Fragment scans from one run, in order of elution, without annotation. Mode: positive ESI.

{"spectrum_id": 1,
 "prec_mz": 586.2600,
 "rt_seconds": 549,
 "x": [569.305,568.294,541.184,504.197,490.816,428.178,414.240,392.158,353.192,330.130,322.210,301.099,300.093,243.273,197.102,182.160,149.095,135.083],
 "intensity": [239,269,185,197,483,227,280,460,215,340,191,197,227,221,215,346,275,1000]}

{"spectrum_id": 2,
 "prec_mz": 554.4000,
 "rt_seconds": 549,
 "x": [537.290,496.306,432.169,403.218,375.225,362.684,357.136,339.185,333.688,322.194,311.225,309.169,285.150,281.097,277.164,271.164,236.168,207.140],
 "intensity": [314,342,202,253,359,196,236,213,376,208,247,303,326,219,253,281,1000,202]}

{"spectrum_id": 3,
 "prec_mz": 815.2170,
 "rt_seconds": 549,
 "x": [815.217,801.409,787.339,776.764,761.059,754.691,673.210,647.336,641.201,641.155,610.316,537.273,506.340,499.083,472.304,359.182,323.133,314.147],
 "intensity": [1000,63,40,30,21,24,47,21,46,53,26,20,35,22,41,28,26,30]}

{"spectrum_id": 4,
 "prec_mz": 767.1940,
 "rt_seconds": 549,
 "x": [759.278,747.355,742.481,687.449,686.292,685.293,591.803,521.294,508.267,458.899,391.150,379.175,365.205,355.083,351.187,247.102,229.092,207.068],
 "intensity": [179,174,304,242,213,208,251,309,169,246,285,155,174,1000,217,227,367,294]}

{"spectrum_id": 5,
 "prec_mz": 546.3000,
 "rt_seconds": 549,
 "x": [538.786,518.263,474.328,473.295,464.221,431.233,379.217,376.179,351.215,345.164,291.205,279.172,278.182,275.182,176.153,135.084,105.986,103.046],
 "intensity": [537,422,258,279,408,218,1000,327,245,347,218,286,224,204,204,367,238,578]}

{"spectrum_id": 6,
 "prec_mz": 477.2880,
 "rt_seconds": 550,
 "x": [477.295,459.332,437.212,433.357,432.298,396.256,395.155,389.300,375.258,354.129,347.259,347.222,333.241,307.159,288.206,205.161,204.123,81.072],
 "intensity": [889,518,410,432,648,562,400,1000,637,680,529,540,669,508,529,443,604,734]}

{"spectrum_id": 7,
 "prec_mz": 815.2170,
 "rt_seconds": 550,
 "x": [815.220,797.709,791.873,778.848,777.425,774.968,773.995,770.356,763.545,715.812,711.348,642.186,620.777,602.309,587.296,516.263,390.304,249.071],
 "intensity": [1000,31,29,28,27,49,31,27,27,43,29,28,56,33,34,40,26,24]}

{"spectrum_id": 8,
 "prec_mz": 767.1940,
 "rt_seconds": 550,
 "x": [767.202,758.890,690.329,685.288,685.068,625.321,535.270,522.268,519.339,439.229,395.115,355.094,355.080,282.183,247.094,210.084,171.041,149.021],
 "intensity": [163,159,163,268,184,163,197,222,230,159,171,257,1000,222,234,226,188,197]}

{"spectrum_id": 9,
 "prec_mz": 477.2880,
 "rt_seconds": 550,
 "x": [459.328,459.294,441.324,435.226,417.236,411.288,374.809,361.233,349.113,335.193,279.169,265.149,261.154,246.158,227.152,181.087,180.155,166.096],
 "intensity": [840,960,900,860,729,620,980,760,760,580,600,780,600,680,700,600,900,1000]}

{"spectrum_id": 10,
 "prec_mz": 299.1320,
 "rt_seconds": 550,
 "x": [283.068,282.055,282.046,281.217,271.072,221.128,206.073,204.096,192.094,183.083,172.060,157.099,140.080,133.099,131.082,123.121,111.044,105.072],
 "intensity": [667,569,490,490,1000,490,804,647,589,882,510,490,667,549,523,706,471,549]}

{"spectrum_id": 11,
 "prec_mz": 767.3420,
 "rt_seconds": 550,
 "x": [749.069,737.977,732.454,720.380,711.360,697.003,680.837,620.351,607.331,562.778,531.246,492.270,479.934,455.243,377.190,355.087,212.094,149.022],
 "intensity": [841,540,603,730,555,730,508,561,540,445,508,619,858,555,492,1000,587,587]}

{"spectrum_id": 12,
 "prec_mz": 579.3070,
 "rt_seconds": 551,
 "x": [579.299,520.281,437.177,408.203,369.091,341.093,321.134,319.191,310.185,309.203,279.161,277.181,273.214,266.097,253.091,241.105,216.078,137.104],
 "intensity": [1000,214,325,305,247,201,208,195,266,266,279,234,520,266,331,201,292,195]}

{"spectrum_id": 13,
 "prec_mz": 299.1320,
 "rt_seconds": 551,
 "x": [282.060,282.048,281.047,262.159,239.189,205.120,186.135,175.076,173.034,156.091,147.119,137.132,130.049,128.110,118.070,113.123,110.110,95.083],
 "intensity": [737,397,672,379,379,379,603,414,500,431,793,431,586,897,1000,517,465,431]}

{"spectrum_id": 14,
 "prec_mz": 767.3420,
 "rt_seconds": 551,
 "x": [767.340,726.218,691.338,689.357,686.269,685.283,655.411,566.259,563.295,534.169,423.212,411.210,391.209,363.211,304.080,287.167,259.129,237.897],
 "intensity": [1000,115,201,453,103,278,206,89,89,109,83,95,100,109,86,103,100,115]}

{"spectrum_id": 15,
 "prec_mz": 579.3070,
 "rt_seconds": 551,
 "x": [579.301,561.392,561.335,539.251,519.334,517.375,483.205,479.315,389.772,305.174,295.215,291.151,281.222,240.880,239.072,165.088,152.083,98.103],
 "intensity": [1000,240,201,260,253,201,285,214,214,292,350,214,519,285,305,221,214,285]}

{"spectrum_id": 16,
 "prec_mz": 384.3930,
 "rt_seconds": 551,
 "x": [366.295,343.225,338.154,328.188,311.230,297.120,284.268,265.251,251.163,245.132,233.144,216.072,191.144,135.087,127.117,109.106,93.070,79.057],
 "intensity": [221,221,208,221,194,382,221,208,422,201,214,194,1000,315,268,295,234,201]}

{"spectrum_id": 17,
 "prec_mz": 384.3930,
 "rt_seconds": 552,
 "x": [367.216,367.180,343.228,320.843,303.094,283.261,274.060,270.198,259.179,251.159,234.089,231.098,219.147,219.136,191.144,182.105,163.146,163.111],
 "intensity": [591,505,1000,343,333,352,352,467,333,371,381,629,781,410,666,543,895,448]}

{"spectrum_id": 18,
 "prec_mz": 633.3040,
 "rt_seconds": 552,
 "x": [633.299,615.318,593.328,590.350,589.412,563.305,557.289,545.353,487.917,462.351,439.141,422.263,419.258,375.231,368.293,287.177,179.040,127.081],
 "intensity": [1000,398,437,427,646,298,507,398,298,467,308,298,587,477,467,298,557,457]}

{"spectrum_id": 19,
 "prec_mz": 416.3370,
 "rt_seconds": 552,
 "x": [416.342,398.328,371.221,357.181,335.175,334.849,298.284,298.269,297.280,266.169,260.139,257.167,220.150,190.843,153.097,125.093,123.086,112.126],
 "intensity": [41,28,27,24,25,42,197,43,1000,55,27,21,37,45,25,33,38,23]}

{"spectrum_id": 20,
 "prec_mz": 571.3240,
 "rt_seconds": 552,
 "x": [571.319,562.799,537.232,531.235,512.232,499.354,415.106,413.304,384.269,369.273,367.098,323.228,303.138,283.171,273.155,245.224,146.058,137.086],
 "intensity": [1000,329,544,316,620,455,316,329,417,379,556,430,329,354,443,468,354,303]}

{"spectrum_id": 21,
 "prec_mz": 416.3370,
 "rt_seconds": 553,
 "x": [416.339,375.244,361.070,356.341,355.257,334.840,298.292,298.281,298.270,297.279,294.220,284.226,278.139,251.172,219.177,173.135,105.080,95.093],
 "intensity": [97,55,60,62,63,81,173,116,73,1000,88,71,82,84,75,73,97,82]}

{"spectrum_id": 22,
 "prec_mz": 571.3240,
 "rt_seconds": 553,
 "x": [554.422,552.623,531.720,530.275,501.306,455.287,404.104,355.257,340.228,293.217,277.196,272.135,243.124,175.155,169.189,105.036,101.064,99.989],
 "intensity": [361,193,193,283,241,265,1000,199,235,331,187,217,205,277,193,223,199,199]}

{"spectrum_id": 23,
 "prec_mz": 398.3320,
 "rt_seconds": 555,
 "x": [358.166,358.150,357.148,310.318,310.301,310.284,309.281,181.061],
 "intensity": [37,256,1000,94,29,40,407,21]}

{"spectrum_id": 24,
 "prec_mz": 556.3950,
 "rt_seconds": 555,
 "x": [538.430,476.325,465.251,455.759,439.291,433.226,405.221,401.194,355.204,350.224,314.198,305.178,267.150,236.163,199.121,165.090,165.052,144.063],
 "intensity": [343,519,361,454,380,308,426,278,482,287,259,546,500,1000,546,408,510,408]}

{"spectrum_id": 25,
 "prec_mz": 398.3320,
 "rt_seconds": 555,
 "x": [358.163,358.150,357.148,310.311,310.285,309.277,179.108],
 "intensity": [58,213,1000,37,60,198,22]}

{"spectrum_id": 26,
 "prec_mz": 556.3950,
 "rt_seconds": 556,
 "x": [539.290,497.375,473.309,434.281,433.221,431.168,405.230,387.339,377.230,373.198,342.061,327.213,289.232,258.190,247.144,236.168,235.164,216.042],
 "intensity": [278,296,762,386,439,296,646,296,323,386,502,368,278,269,368,1000,789,278]}

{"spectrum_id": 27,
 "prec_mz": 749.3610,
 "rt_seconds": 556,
 "x": [749.366,737.723,731.449,691.307,682.277,671.793,669.313,668.334,664.220,567.302,437.140,416.210,415.207,395.201,357.149,357.139,321.144,67.059],
 "intensity": [69,29,42,92,42,45,48,48,43,31,29,385,1000,34,40,65,32,45]}

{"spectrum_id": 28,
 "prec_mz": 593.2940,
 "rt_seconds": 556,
 "x": [571.190,563.824,552.829,527.788,518.333,517.286,484.259,460.206,417.186,379.200,357.148,335.286,322.171,253.117,243.099,240.165,209.062,127.079],
 "intensity": [647,1000,1000,686,529,804,804,745,961,529,921,666,745,652,608,549,686,706]}

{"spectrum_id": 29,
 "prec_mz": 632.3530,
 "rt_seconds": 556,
 "x": [632.358,613.407,587.372,489.301,484.126,471.179,465.251,425.336,388.217,368.762,365.235,345.967,331.144,255.201,237.119,223.033,175.135,107.088],
 "intensity": [1000,192,227,323,316,206,378,240,213,165,199,323,172,220,227,220,309,254]}

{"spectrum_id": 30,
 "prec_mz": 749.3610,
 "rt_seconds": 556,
 "x": [749.368,726.595,708.297,692.317,691.310,690.313,669.335,608.033,590.791,579.293,416.205,415.220,415.203,370.294,358.157,357.156,357.138,201.135],
 "intensity": [313,70,67,72,165,69,113,177,66,69,311,515,1000,151,84,185,130,88]}

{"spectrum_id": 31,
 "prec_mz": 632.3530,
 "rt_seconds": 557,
 "x": [615.703,592.351,591.330,575.315,573.274,507.398,497.342,492.670,478.323,466.256,452.288,350.213,324.916,313.124,179.074,137.137,123.117,97.070],
 "intensity": [507,955,1000,478,507,492,612,552,552,582,656,478,761,522,552,806,463,492]}

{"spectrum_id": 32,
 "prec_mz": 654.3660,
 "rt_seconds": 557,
 "x": [627.395,615.361,526.683,524.253,481.271,455.232,453.267,400.969,389.230,359.163,357.239,357.146,323.734,319.275,281.168,167.114,155.098,133.109],
 "intensity": [390,378,390,439,451,403,414,329,659,354,683,1000,317,414,341,403,341,378]}

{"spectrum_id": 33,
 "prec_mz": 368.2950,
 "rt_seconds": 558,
 "x": [338.203,327.202,323.299,302.165,283.133,236.174,226.090,212.030,201.171,201.020,172.118,145.101,136.081,112.111,111.080,107.091,106.068,91.055],
 "intensity": [540,793,428,428,524,841,444,413,428,556,460,778,492,1000,397,1000,571,444]}

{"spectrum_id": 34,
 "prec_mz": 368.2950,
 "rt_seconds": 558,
 "x": [313.182,297.178,287.204,286.118,272.158,250.217,226.100,190.030,173.097,156.000,151.074,149.065,145.103,138.139,137.099,121.067,112.115,79.054],
 "intensity": [483,1000,337,461,281,461,483,337,292,315,270,551,405,360,337,270,911,348]}

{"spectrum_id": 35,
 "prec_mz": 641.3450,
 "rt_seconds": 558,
 "x": [641.340,625.367,622.348,568.641,565.140,564.309,539.291,480.272,448.355,377.211,361.340,357.163,319.267,213.092,195.099,179.073,174.094,155.107],
 "intensity": [1000,78,72,122,80,137,173,72,80,78,85,85,88,91,127,72,88,163]}

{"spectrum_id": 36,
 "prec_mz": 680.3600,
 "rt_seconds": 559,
 "x": [680.366,663.365,651.394,636.061,601.320,598.167,524.747,517.261,473.200,403.245,357.148,241.123,237.203,211.125,194.137,173.130,123.082,91.055],
 "intensity": [1000,82,48,59,66,55,84,59,50,47,59,52,45,59,118,48,89,68]}

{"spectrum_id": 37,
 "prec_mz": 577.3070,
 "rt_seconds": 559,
 "x": [577.302,561.383,559.340,541.317,535.269,515.390,497.242,493.278,373.195,357.153,345.255,307.193,235.127,219.130,207.147,177.097,119.088,73.033],
 "intensity": [955,427,887,494,506,371,359,685,708,831,1000,449,371,371,382,642,539,550]}

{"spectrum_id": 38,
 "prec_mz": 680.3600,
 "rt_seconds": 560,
 "x": [680.370,665.973,663.315,639.174,599.330,560.001,541.798,534.298,503.848,468.237,459.219,455.273,411.330,389.322,318.129,153.093,128.056,121.064],
 "intensity": [1000,74,80,106,76,113,72,147,67,72,67,87,82,67,69,65,78,98]}

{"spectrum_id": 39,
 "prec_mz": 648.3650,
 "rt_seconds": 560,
 "x": [648.370,631.309,571.316,544.302,516.752,497.766,476.262,451.247,397.196,393.184,381.215,340.215,335.196,332.652,314.254,271.163,267.108,147.127],
 "intensity": [392,394,385,789,644,279,308,1000,317,385,404,356,337,337,337,471,394,519]}

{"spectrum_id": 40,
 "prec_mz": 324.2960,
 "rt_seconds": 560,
 "x": [283.211,268.923,267.284,266.192,243.182,243.087,240.958,231.166,224.149,199.090,156.050,150.144,146.070,145.104,109.103,95.089,85.098,69.071],
 "intensity": [436,341,318,459,294,742,294,353,600,424,294,671,306,388,1000,881,294,388]}

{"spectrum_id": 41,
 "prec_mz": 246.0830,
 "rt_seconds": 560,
 "x": [232.133,228.110,189.123,187.100,186.090,172.084,150.145,145.065,144.093,131.048,127.061,124.092,124.086,124.077,115.057,108.082,107.086,78.042],
 "intensity": [67,46,56,1000,528,60,106,288,56,39,56,193,216,48,49,39,53,51]}

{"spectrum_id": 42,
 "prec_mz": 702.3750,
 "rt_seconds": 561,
 "x": [697.682,672.691,662.318,635.817,621.341,620.328,617.784,603.337,596.383,568.465,557.904,536.292,514.265,387.081,367.155,357.153,347.166,144.077],
 "intensity": [547,469,547,547,563,467,453,688,594,469,672,453,594,1000,641,688,594,594]}

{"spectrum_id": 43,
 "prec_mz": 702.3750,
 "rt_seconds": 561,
 "x": [691.401,675.338,658.406,584.215,528.272,501.806,477.218,448.338,441.326,431.339,351.055,349.187,347.180,247.131,211.065,137.101,133.104,89.066],
 "intensity": [569,517,724,466,1000,448,500,448,448,914,500,431,517,672,431,586,534,466]}

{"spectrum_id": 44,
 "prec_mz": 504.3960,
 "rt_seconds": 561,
 "x": [504.393,488.277,488.251,458.146,445.264,442.287,367.134,358.153,356.281,351.176,337.161,312.300,311.295,255.156,204.152,157.127,136.111,123.086],
 "intensity": [62,38,40,42,49,55,41,37,39,60,40,83,1000,35,34,40,34,72]}

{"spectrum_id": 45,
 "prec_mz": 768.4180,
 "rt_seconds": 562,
 "x": [768.413,692.375,690.379,687.307,687.279,686.287,685.291,656.713,573.868,435.266,434.219,401.158,357.155,356.202,269.090,247.109,244.115,180.965],
 "intensity": [1000,61,48,140,266,947,86,50,134,58,91,48,91,56,76,60,50,82]}

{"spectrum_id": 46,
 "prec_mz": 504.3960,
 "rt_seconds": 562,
 "x": [458.219,447.286,444.315,437.231,433.312,423.142,406.183,390.217,371.307,342.262,312.297,311.294,311.163,281.116,281.085,203.144,195.180,119.096],
 "intensity": [115,93,66,60,55,69,60,56,100,62,152,1000,68,62,53,62,62,55]}

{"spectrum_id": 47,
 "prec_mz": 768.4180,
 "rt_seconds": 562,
 "x": [768.427,726.397,704.291,687.411,687.285,686.318,686.284,685.300,678.320,646.963,627.389,576.288,486.768,469.749,436.323,365.124,345.125,265.112],
 "intensity": [1000,116,82,135,208,188,384,150,62,62,88,82,67,62,58,56,69,112]}

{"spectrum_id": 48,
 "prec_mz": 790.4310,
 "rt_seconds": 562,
 "x": [790.436,783.403,771.848,767.046,758.545,751.908,730.447,694.186,656.028,628.321,523.388,517.271,509.164,457.236,350.252,205.014,193.087,124.080],
 "intensity": [1000,109,77,90,109,74,101,106,82,95,156,95,133,95,82,80,72,82]}

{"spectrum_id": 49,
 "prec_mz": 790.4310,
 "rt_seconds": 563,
 "x": [790.427,756.906,755.298,738.038,704.232,687.312,677.338,658.640,613.741,552.426,537.276,521.337,521.188,488.338,475.734,181.088,117.057,113.065],
 "intensity": [1000,140,387,196,226,490,153,196,255,153,149,166,132,306,149,192,192,132]}

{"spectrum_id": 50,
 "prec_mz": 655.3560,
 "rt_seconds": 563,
 "x": [655.361,649.847,614.346,573.334,572.252,563.266,549.282,503.878,463.824,425.224,357.147,322.247,321.241,317.009,264.176,220.115,213.117,187.125],
 "intensity": [650,92,105,84,126,87,87,137,97,290,1000,89,158,97,103,95,224,103]}

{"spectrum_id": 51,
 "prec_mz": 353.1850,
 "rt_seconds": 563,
 "x": [335.214,293.176,260.155,260.055,251.121,216.908,193.123,192.111,160.116,157.113,153.129,151.116,122.098,109.103,107.048,102.055,99.043,97.070],
 "intensity": [528,584,459,500,625,528,584,973,570,1000,445,639,459,737,555,486,431,555]}

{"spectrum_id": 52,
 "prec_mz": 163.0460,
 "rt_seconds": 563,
 "x": [134.107,133.066,115.054,106.037,105.037,91.059,82.019,82.012,81.073,80.944,79.082,77.041,68.053,52.027],
 "intensity": [145,55,50,44,541,50,36,36,83,59,52,1000,36,50]}

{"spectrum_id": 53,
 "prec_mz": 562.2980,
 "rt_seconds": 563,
 "x": [557.376,521.382,484.845,483.358,481.261,481.081,463.152,446.218,424.208,423.206,390.939,374.001,357.154,334.142,212.108,170.196,153.047,105.068],
 "intensity": [635,571,556,492,841,476,492,524,825,603,476,524,1000,540,460,651,556,651]}

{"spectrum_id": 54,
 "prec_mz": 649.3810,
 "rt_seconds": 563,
 "x": [649.375,632.404,610.350,597.330,579.337,549.446,451.239,408.194,389.233,387.183,355.205,345.046,343.301,305.199,299.182,291.118,252.125,221.089],
 "intensity": [1000,358,337,353,244,488,332,328,236,379,244,253,236,236,236,261,253,311]}

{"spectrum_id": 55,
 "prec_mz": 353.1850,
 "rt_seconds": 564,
 "x": [335.229,298.243,293.174,252.875,239.113,221.152,204.099,199.152,195.081,163.110,154.023,150.102,135.082,133.064,123.079,123.035,109.063,95.088],
 "intensity": [367,545,1000,519,317,380,468,329,317,367,468,595,443,671,380,557,304,304]}

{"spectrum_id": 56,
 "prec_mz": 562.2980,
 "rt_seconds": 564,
 "x": [562.292,527.337,503.374,481.296,481.084,475.255,424.240,398.295,390.164,387.280,357.159,337.198,335.229,307.221,293.209,267.258,137.024,93.074],
 "intensity": [1000,475,717,343,424,445,333,546,353,535,404,343,343,333,353,606,384,687]}

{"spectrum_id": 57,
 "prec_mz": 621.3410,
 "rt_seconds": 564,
 "x": [561.332,520.324,479.233,476.319,471.108,377.233,363.173,349.186,347.220,295.156,279.139,279.033,209.178,166.095,150.115,133.088,117.099,95.009],
 "intensity": [500,348,326,337,337,435,370,348,337,424,696,348,326,1000,380,663,870,337]}

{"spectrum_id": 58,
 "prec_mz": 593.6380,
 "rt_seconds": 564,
 "x": [576.424,553.295,521.348,518.175,454.266,448.954,414.172,362.177,337.205,333.171,307.195,303.198,293.216,267.118,233.116,210.101,181.083,181.057],
 "intensity": [660,915,638,766,596,724,702,596,936,809,617,809,575,1000,596,894,596,894]}

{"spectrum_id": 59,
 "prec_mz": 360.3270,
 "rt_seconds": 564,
 "x": [319.233,279.131,251.145,240.275,240.264,223.149,223.121,223.111,209.100,197.100,195.121,195.111,181.102,143.082,120.091,119.086,117.073,91.054],
 "intensity": [52,59,1000,169,44,44,228,105,73,47,147,126,51,52,98,448,57,76]}

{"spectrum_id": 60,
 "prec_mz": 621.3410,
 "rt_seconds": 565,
 "x": [604.309,574.243,569.326,533.434,479.264,451.302,439.297,434.286,408.200,406.203,367.163,323.197,305.144,268.083,210.127,196.078,151.112,139.113],
 "intensity": [403,480,1000,364,377,428,389,493,351,520,364,572,403,468,740,364,675,364]}

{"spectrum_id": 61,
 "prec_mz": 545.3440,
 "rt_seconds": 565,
 "x": [528.241,489.292,486.283,485.250,451.288,450.260,401.720,389.190,375.255,345.287,329.271,319.200,308.150,277.178,216.149,177.101,87.053,59.051],
 "intensity": [608,392,473,527,513,595,676,513,527,1000,378,757,446,378,405,716,581,473]}

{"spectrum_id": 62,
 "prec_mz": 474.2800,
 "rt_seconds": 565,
 "x": [457.305,433.210,416.232,415.285,399.235,393.175,352.135,351.132],
 "intensity": [44,22,21,24,27,28,145,1000]}

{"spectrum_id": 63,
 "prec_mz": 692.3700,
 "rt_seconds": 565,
 "x": [692.378,675.306,652.321,651.401,616.347,615.334,599.088,583.332,575.034,552.292,551.303,551.281,519.250,491.261,487.250,408.216,363.303,151.118],
 "intensity": [245,215,257,264,425,302,291,345,180,1000,885,1000,272,249,243,188,226,356]}

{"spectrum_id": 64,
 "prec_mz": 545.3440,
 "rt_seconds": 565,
 "x": [536.192,529.301,514.849,505.300,484.280,478.774,459.285,431.253,368.200,361.248,355.955,342.278,267.100,261.158,237.116,224.950,95.087,93.072],
 "intensity": [551,454,487,498,400,476,368,616,454,1000,563,498,422,368,627,422,541,379]}

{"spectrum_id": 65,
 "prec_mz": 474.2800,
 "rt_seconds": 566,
 "x": [392.164,352.135,351.144,351.129,235.017],
 "intensity": [53,148,253,1000,21]}

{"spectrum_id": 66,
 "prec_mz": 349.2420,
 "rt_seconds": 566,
 "x": [292.232,291.247,291.229,289.261,251.137,234.104,227.131,227.086,219.125,217.160,200.110,163.151,156.058,152.153,137.095,131.093,97.066,93.064],
 "intensity": [211,404,1000,82,101,95,79,107,92,79,76,76,89,79,140,122,110,101]}

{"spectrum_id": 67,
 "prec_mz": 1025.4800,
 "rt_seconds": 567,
 "x": [1005.833,990.597,984.509,983.508,960.077,930.533,915.789,913.029,871.639,736.782,692.312,692.291,691.352,691.307,554.096,357.152,357.024,352.367],
 "intensity": [81,136,154,76,141,116,76,71,73,71,371,93,73,1000,81,160,108,91]}

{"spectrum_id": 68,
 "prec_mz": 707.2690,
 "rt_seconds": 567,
 "x": [689.494,673.004,647.385,645.427,626.359,589.389,548.425,487.401,460.257,374.131,373.123,365.146,353.213,333.256,311.184,284.969,279.161,191.150],
 "intensity": [42,46,57,46,104,44,54,44,47,193,1000,51,45,41,62,42,43,41]}

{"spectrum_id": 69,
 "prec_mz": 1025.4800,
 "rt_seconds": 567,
 "x": [989.859,984.490,953.274,947.953,913.490,881.303,872.881,823.337,813.193,811.406,804.148,792.383,692.304,691.390,691.308,531.004,411.244,161.119],
 "intensity": [95,56,57,65,42,45,57,51,42,57,39,50,308,38,1000,129,56,39]}

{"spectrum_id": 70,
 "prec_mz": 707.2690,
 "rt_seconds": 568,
 "x": [690.448,634.271,612.609,602.275,561.350,530.195,521.294,481.305,374.150,374.120,373.126,365.131,357.144,317.292,301.112,202.144,176.121,111.049],
 "intensity": [37,37,41,38,34,35,63,74,116,90,1000,70,90,38,34,47,40,47]}

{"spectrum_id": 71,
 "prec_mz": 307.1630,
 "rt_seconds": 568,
 "x": [291.113,290.124,290.113,275.095,261.064,251.134,224.114,219.172,210.144,209.137,208.116,205.154,149.139,146.004,143.086,121.063,95.085,85.067],
 "intensity": [481,748,1000,318,306,488,277,393,262,240,226,277,233,211,226,306,223,211]}

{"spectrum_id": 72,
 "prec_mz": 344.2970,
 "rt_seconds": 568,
 "x": [326.277,301.144,260.821,254.180,247.062,246.119,222.969,203.176,200.122,184.119,174.096,165.097,165.056,162.132,157.074,123.119,108.062,67.056],
 "intensity": [725,1000,530,686,667,588,883,490,902,1000,667,510,588,1000,804,510,588,530]}

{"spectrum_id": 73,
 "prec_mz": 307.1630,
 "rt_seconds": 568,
 "x": [291.117,290.119,290.106,289.267,275.091,274.135,262.083,245.043,217.090,173.130,159.083,147.119,137.100,133.108,119.091,117.054,98.991,98.981],
 "intensity": [530,429,1000,238,375,269,284,215,215,231,207,446,346,430,192,184,714,699]}

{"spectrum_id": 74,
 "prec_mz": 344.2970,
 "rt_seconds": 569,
 "x": [344.300,328.229,304.261,303.201,270.196,246.195,233.202,230.199,216.091,204.104,199.162,177.162,175.058,169.109,163.149,137.102,121.064,107.089],
 "intensity": [487,552,436,423,436,769,308,346,308,525,346,321,333,590,436,718,308,1000]}

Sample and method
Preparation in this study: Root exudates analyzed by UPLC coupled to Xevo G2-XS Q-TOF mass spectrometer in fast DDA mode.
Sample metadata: run type: pooled QC
Data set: CoverCrop RootExudates LCMS/MS DDA
Keywords: cover crops
MassIVE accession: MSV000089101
